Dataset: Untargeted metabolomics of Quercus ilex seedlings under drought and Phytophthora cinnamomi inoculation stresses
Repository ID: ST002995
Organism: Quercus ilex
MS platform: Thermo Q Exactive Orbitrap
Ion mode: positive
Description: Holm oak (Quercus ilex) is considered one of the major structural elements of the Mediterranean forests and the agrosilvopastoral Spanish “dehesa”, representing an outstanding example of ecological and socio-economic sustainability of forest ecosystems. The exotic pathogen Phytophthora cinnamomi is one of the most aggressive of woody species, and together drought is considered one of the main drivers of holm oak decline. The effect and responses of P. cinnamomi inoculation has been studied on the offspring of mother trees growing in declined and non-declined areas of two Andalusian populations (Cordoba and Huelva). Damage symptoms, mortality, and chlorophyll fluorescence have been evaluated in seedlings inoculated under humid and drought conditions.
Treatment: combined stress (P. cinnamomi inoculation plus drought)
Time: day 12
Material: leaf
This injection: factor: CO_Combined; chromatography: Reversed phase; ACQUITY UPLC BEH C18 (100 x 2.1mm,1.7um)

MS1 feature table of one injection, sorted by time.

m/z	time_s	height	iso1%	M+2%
467.3484	588	1.3e6	26	-
313.2342	589	2.9e6	17	-
310.1682	589	2.5e6	20	-
264.1718	589	2.2e6	20	-
324.2139	589	6.5e6	14	-
172.1328	589	2.3e6	-	-
194.1145	589	1.6e6	-	-
315.1559	590	3.8e6	19	-
497.3590	590	6.3e6	33	4
319.2237	590	3.1e6	22	-
357.2603	590	1.9e6	20	-
279.2313	590	2.1e6	15	-
320.2553	591	4.7e6	18	-
401.2864	591	1.6e6	25	-
309.2030	592	9.4e6	15	-
269.2081	592	2.6e6	16	-
287.2211	592	2.3e6	17	-
395.2759	592	1.2e6	-	-
284.3306	593	5.7e6	19	-
425.2135	593	7.6e6	22	4
403.2317	593	1.4e6	25	-
647.3388	594	3.7e6	40	10
298.3462	594	3.1e6	24	-
499.3747	594	2.5e6	30	-
694.3996	595	3.7e6	41	10
335.2572	595	1.8e6	20	-
350.1748	595	1.8e6	43	-
350.2294	595	1.8e6	17	-
261.2208	595	1.4e6	19	-
761.3252	595	1.3e6	41	-
393.3076	595	2.8e6	19	-
371.3260	595	2.1e6	23	-
497.3097	595	2.1e6	31	-
405.2603	595	1.5e6	21	-
677.3734	595	1.4e6	36	-
335.2186	595	1.4e6	-	-
659.3626	595	1.2e6	36	-
449.2864	596	1.4e6	26	-
322.2710	596	4.9e6	19	-
493.3125	597	1.4e6	29	-
394.3284	597	2.1e6	25	-
537.3386	597	1.3e6	34	-
324.2527	598	1.2e7	21	-
125.9860	598	9.5e6	-	-
107.0489	598	6.5e6	8	-
345.1820	598	4.6e6	21	7
195.1014	598	3.6e6	13	-
251.1637	598	2.7e6	18	-
149.0594	598	1.5e6	-	-
391.1783	598	1.2e6	22	-
483.3800	599	1.2e6	33	-
242.2837	599	1.8e6	22	-
485.2863	599	1.6e6	31	-
355.3675	599	1.3e6	25	-
591.2705	599	5.4e6	41	9
325.1619	599	2.4e6	15	-
397.2916	600	6.8e6	20	-
320.2554	600	6.4e6	18	-
278.6387	600	3.8e6	31	-
104.1067	600	3.0e6	-	-
518.3231	600	7.9e6	28	5
540.3049	600	4.5e6	26	-
358.1636	601	9.9e6	40	-
250.1409	601	4.6e6	14	-
694.3998	601	3.0e6	35	-
350.2295	601	2.0e6	20	-
204.1355	601	1.6e6	-	-
205.1433	601	1.5e6	-	-
261.2208	601	1.3e6	-	-
212.1641	601	1.2e6	-	-
322.2710	601	4.7e6	19	-
476.2762	601	2.8e6	29	-
249.1820	601	2.0e6	15	-
725.3646	601	1.4e6	42	-
402.3570	601	1.2e7	26	4
93.0544	601	1.2e6	-	-
281.2470	602	9.6e6	19	-
299.2576	602	4.8e6	20	-
149.0229	602	3.8e6	-	-
337.2043	602	2.1e6	19	-
490.3881	602	1.7e6	31	-
319.2238	602	1.6e6	18	-
316.2841	602	1.3e6	-	-
343.2215	602	1.3e6	23	-
263.2365	602	1.2e6	-	-
307.2601	602	2.4e6	18	-
140.0679	602	2.1e6	-	-
455.3510	602	1.8e6	33	-
437.3404	602	1.7e6	29	-
589.3400	602	1.4e6	40	-
371.1619	603	1.6e6	-	-
228.2317	603	1.4e6	-	-
250.2136	603	1.2e6	-	-
274.2136	603	4.5e6	17	-
252.2316	603	1.6e6	18	-
194.1147	604	5.1e6	9	-
172.1328	604	1.2e6	-	-
307.2238	604	1.3e6	23	-
497.3098	605	4.8e6	30	-
553.2763	605	4.3e6	30	8
335.2573	605	3.1e6	24	-
261.2207	605	2.3e6	19	25
605.2897	605	1.7e6	34	-
534.2937	605	1.2e6	63	-
532.3470	605	8.4e6	30	6
599.2726	605	2.8e6	37	-
341.3043	605	2.2e6	20	-
363.2862	605	8.0e6	23	-
262.2136	605	3.3e6	18	-
240.2316	605	2.6e6	18	-
338.2302	605	1.2e6	-	-
518.3231	606	1.1e7	30	5
394.3283	606	2.2e6	31	-
483.3799	606	2.2e6	32	-
493.3278	606	1.4e6	29	-
104.1067	606	9.6e6	5	-
540.3050	606	5.6e6	29	6
278.6386	606	5.5e6	26	-
333.2756	607	1.6e6	22	-
321.2393	607	4.2e6	18	-
476.2761	607	2.7e6	30	-
338.2657	607	1.5e6	-	-
498.2579	607	1.2e6	-	-
250.2136	608	5.1e6	14	-
228.2317	608	4.3e6	16	-
352.2451	609	2.4e6	20	-
701.3704	610	6.9e6	35	9
463.2656	610	4.8e6	27	-
473.3616	610	4.0e6	29	-
359.1714	610	2.8e6	38	-
355.2836	610	1.7e6	27	-
589.3398	610	1.3e6	33	-
437.3404	610	1.3e6	28	-
277.1373	610	1.2e7	33	-
532.3469	610	6.0e6	32	6
553.2762	610	3.2e6	32	-
599.2725	610	3.0e6	29	-
261.2208	610	2.2e6	20	-
455.3510	610	2.0e6	35	-
605.2896	610	1.7e6	34	-
335.2570	610	1.2e6	24	-
345.2393	610	4.8e6	20	-
235.2050	611	1.2e6	-	-
323.2550	612	6.1e6	22	-
283.2626	612	2.9e6	20	-
739.3802	612	2.3e6	50	-
477.4380	612	8.3e6	28	4
312.1839	612	6.9e6	19	-
266.1874	612	2.8e6	22	-
455.4562	612	1.7e6	-	-
344.2101	612	1.6e6	-	-
381.2755	613	1.2e6	-	-
172.1328	614	8.5e6	10	-
194.1146	614	4.8e6	10	-
368.2186	614	3.9e6	19	-
109.1009	614	1.9e6	-	-
187.1325	614	1.7e6	-	-
165.1120	614	1.2e6	-	-
312.3618	614	4.8e6	23	-
362.1995	614	3.8e6	17	-
261.2208	614	3.3e6	20	14
75.0439	615	7.6e6	4	-
316.2031	615	7.5e6	23	10
520.3387	615	3.7e6	25	-
262.2136	615	2.7e6	17	-
240.2316	615	2.5e6	16	-
701.3706	615	5.3e6	35	11
104.1067	615	2.1e6	-	-
279.6465	615	1.9e6	34	-
359.1714	615	1.9e6	45	-
542.3206	615	1.9e6	24	-
384.1926	615	2.4e6	25	-
200.1641	615	1.7e6	-	-
90.9764	615	8.0e6	-	-
297.2395	615	3.1e6	17	-
478.2919	616	2.0e6	25	-
263.1976	616	1.7e6	-	-
288.2293	616	1.7e6	15	-
455.3509	616	1.4e6	37	-
365.2654	616	1.4e6	-	-
341.2655	617	7.0e6	19	-
477.3329	617	6.9e6	30	-
385.2915	617	8.8e6	23	3
497.3591	617	5.5e6	30	-
380.3363	617	1.7e6	21	-
429.3177	618	9.4e6	23	4
424.3622	618	1.4e6	-	-
473.3438	618	6.2e6	30	-
517.3700	618	3.8e6	-	-
353.2670	618	1.6e6	23	-
270.3151	618	3.7e6	21	-
368.2189	619	3.1e6	23	-
561.3963	619	2.3e6	31	-
468.3885	619	2.1e6	28	-
194.1147	619	9.5e6	11	-
101.0959	619	9.4e6	-	-
355.2814	619	7.0e6	21	-
165.1120	619	3.3e6	-	-
278.1453	619	2.7e6	23	-
512.4147	619	1.8e6	29	-
534.3628	619	1.2e6	32	-
237.2208	619	7.2e6	14	-
344.2164	619	4.7e6	17	-
188.1277	619	4.0e6	-	-
109.1009	619	3.2e6	-	-
187.1325	619	3.0e6	-	-
306.2399	619	2.4e6	20	-
210.1095	619	2.1e6	-	-
322.2222	619	2.0e6	-	-
219.2102	619	1.9e6	-	-
605.4851	619	1.8e6	31	-
142.1223	619	1.5e6	-	-
507.4875	620	1.1e7	35	-
430.3881	620	4.4e6	26	-
299.3048	620	2.5e6	18	-
285.2897	620	2.3e6	-	-
406.1869	620	2.0e6	-	-
390.1707	620	1.2e6	-	-
354.1719	620	1.2e6	-	-
412.2039	620	1.2e6	-	-
292.2031	620	7.2e6	21	9
554.3805	620	1.4e6	33	-
677.3705	620	6.4e6	30	-
331.2833	620	1.4e6	-	-
313.2729	620	1.3e6	-	-
104.1067	621	5.3e6	-	-
520.3388	621	4.8e6	27	-
279.6464	621	2.7e6	32	-
542.3206	621	2.6e6	29	-
347.1715	621	2.6e6	32	-
333.2393	621	3.7e6	23	-
478.2918	621	1.9e6	24	-
313.1767	621	4.5e6	17	-
302.2447	621	3.6e6	17	-
277.2132	621	2.1e6	-	-
280.2628	621	1.3e6	-	-
517.4692	621	1.2e6	40	-
179.0700	621	1.1e6	-	-
258.6228	621	1.1e6	-	-
325.2342	622	5.3e6	18	9
353.2676	622	2.9e6	21	-
326.1995	622	2.1e6	18	-
307.2238	622	1.3e6	-	-
437.2202	622	1.2e6	25	-
391.2236	622	1.7e6	27	-
370.2944	622	1.5e6	-	-
425.2864	623	2.9e6	27	-
367.2810	623	2.7e6	21	-
253.2132	623	5.9e6	17	-
745.4117	623	1.2e6	35	-
376.3178	624	5.0e6	25	-
374.3021	624	4.9e6	22	-
144.9805	624	3.2e6	-	-
278.1452	624	1.8e6	29	-
336.3254	624	1.2e6	32	-
505.2528	624	1.2e6	-	-
315.2524	625	3.3e6	21	-
275.2575	625	2.8e6	19	-
335.2549	625	2.7e6	22	-
703.3861	625	1.5e6	44	-
385.2916	625	1.0e7	22	3
677.3706	625	9.2e6	35	8
497.3590	625	7.1e6	34	5
347.1714	625	3.2e6	32	-
319.2836	625	1.6e6	-	-
336.3101	625	1.3e6	-	-
380.3363	625	1.2e6	-	-
429.3177	626	7.4e6	27	-
473.3439	626	5.2e6	29	-
561.3962	626	2.3e6	29	-
331.2836	626	2.1e6	20	-
605.4222	626	1.6e6	33	-
468.3884	626	1.4e6	-	-
512.4147	626	1.4e6	28	-
479.3485	626	1.3e6	31	-
424.3624	626	1.1e6	-	-
481.3643	626	3.5e6	-	-
517.3699	626	3.3e6	28	-
679.4166	626	3.0e6	42	-
125.9860	627	9.7e6	-	-
90.9764	627	9.6e6	-	-
357.2029	627	5.2e6	21	-
305.2446	627	2.3e6	-	-
309.2392	627	1.7e6	-	-
267.2288	627	1.4e6	-	-
74.0962	628	7.3e6	-	-
425.3768	628	4.4e6	34	-
224.2006	628	1.3e6	-	-
370.2320	628	9.8e6	26	-
245.2257	628	5.4e6	21	-
348.2377	628	5.0e6	25	13
311.3052	628	3.6e6	20	-
325.3204	628	3.6e6	24	-
339.3367	628	2.8e6	20	-
299.2365	628	2.7e6	50	-
438.2191	628	2.5e6	22	-
432.2024	628	2.4e6	27	-
580.3960	628	2.1e6	38	-
75.5601	628	2.0e6	-	-
184.1692	628	1.9e6	-	-
198.1849	628	1.8e6	-	-
416.1866	628	1.6e6	24	-
170.1536	628	1.5e6	-	-
382.1882	628	1.5e6	-	-
323.3042	628	1.4e6	-	-
643.4700	628	1.4e6	45	-
142.1223	628	1.3e6	-	-
210.1849	628	1.2e6	-	-
128.1067	628	1.2e6	-	-
196.1691	628	1.2e6	-	-
348.3001	629	2.3e6	-	-
156.1379	629	1.9e6	-	-
304.7412	629	1.8e6	-	-
299.7792	629	1.8e6	-	-
311.2549	629	8.5e6	18	-
829.5054	629	1.3e6	50	-
273.1671	629	1.2e6	-	-
515.3182	629	2.5e6	29	-
522.3544	630	8.6e6	30	-
280.6544	630	5.4e6	29	-
544.3362	630	5.2e6	25	-
394.3519	630	3.9e6	19	-
438.3780	630	2.9e6	34	-
575.4116	630	2.8e6	34	-
351.2495	630	2.2e6	-	-
350.3256	630	2.1e6	25	-
377.3253	630	1.8e6	-	-
703.3859	630	1.4e6	31	-
151.0961	630	1.3e6	-	-
487.3595	630	1.0e7	27	6
531.3856	630	5.4e6	30	6
277.2133	630	3.2e6	18	-
482.4041	630	3.0e6	28	-
526.4302	630	2.6e6	30	-
619.4377	630	1.5e6	41	-
339.2498	630	1.3e6	-	-
570.4563	630	1.3e6	-	-
326.2449	631	2.6e6	25	-
496.3387	631	1.1e7	25	4
518.3206	631	6.7e6	23	-
267.6465	631	5.0e6	28	-
497.3594	631	3.6e6	33	-
505.2526	631	1.2e6	-	-
501.3542	631	4.6e6	-	-
377.2654	631	4.3e6	26	-
349.2704	632	2.3e6	-	-
616.5263	632	2.7e6	38	-
454.2920	632	1.5e6	-	-
399.2409	632	8.6e6	20	-
405.2579	632	5.0e6	22	-
352.2152	632	4.4e6	20	-
265.2521	632	3.9e6	20	-
604.5263	632	3.5e6	34	-
306.2189	632	2.1e6	-	-
325.2344	632	1.5e6	-	-
615.4219	632	1.5e6	42	-
360.3465	632	1.3e6	-	-
353.2445	633	7.2e6	19	6
315.2888	633	5.2e6	25	-
651.5521	633	2.5e6	47	-
383.3258	633	2.2e6	27	-
332.3152	633	1.4e6	-	-
476.4087	633	1.2e6	-	-
439.3562	633	3.8e6	35	-
502.3574	633	1.5e6	23	-
90.9764	633	9.9e6	-	-
441.3719	633	8.8e6	34	5
423.3611	633	2.2e6	41	-
541.3335	633	8.4e6	31	14
357.2991	633	1.2e6	-	-
337.3065	634	7.6e6	22	-
467.3487	634	1.8e6	38	-
515.3180	634	4.3e6	28	7
339.2499	634	2.0e6	21	-
323.1951	635	1.0e7	17	-
363.1835	635	3.8e6	22	-
301.2134	635	2.3e6	19	-
120.9658	635	2.2e6	-	-
335.1508	635	1.3e6	-	-
104.1067	635	1.1e7	6	-
522.3544	635	6.2e6	26	-
544.3363	635	4.0e6	27	-
280.6543	635	3.7e6	31	-
301.2007	635	3.3e6	27	14
279.2315	635	1.6e6	-	-
391.1823	635	1.5e6	-	-
385.1654	635	1.4e6	-	-
441.2816	636	1.2e6	-	-
501.3540	636	2.3e6	-	-
497.3591	636	2.4e6	-	-
90.9764	637	1.1e7	-	-
328.2604	637	1.1e7	22	-
306.2785	637	3.3e6	21	-
322.2710	637	2.4e6	18	-
149.0181	637	1.2e6	-	-
73.0646	638	8.2e6	-	-
140.0679	638	1.3e6	-	-
439.3561	638	8.5e6	32	-
479.3485	638	6.0e6	37	-
541.3343	638	5.5e6	29	-
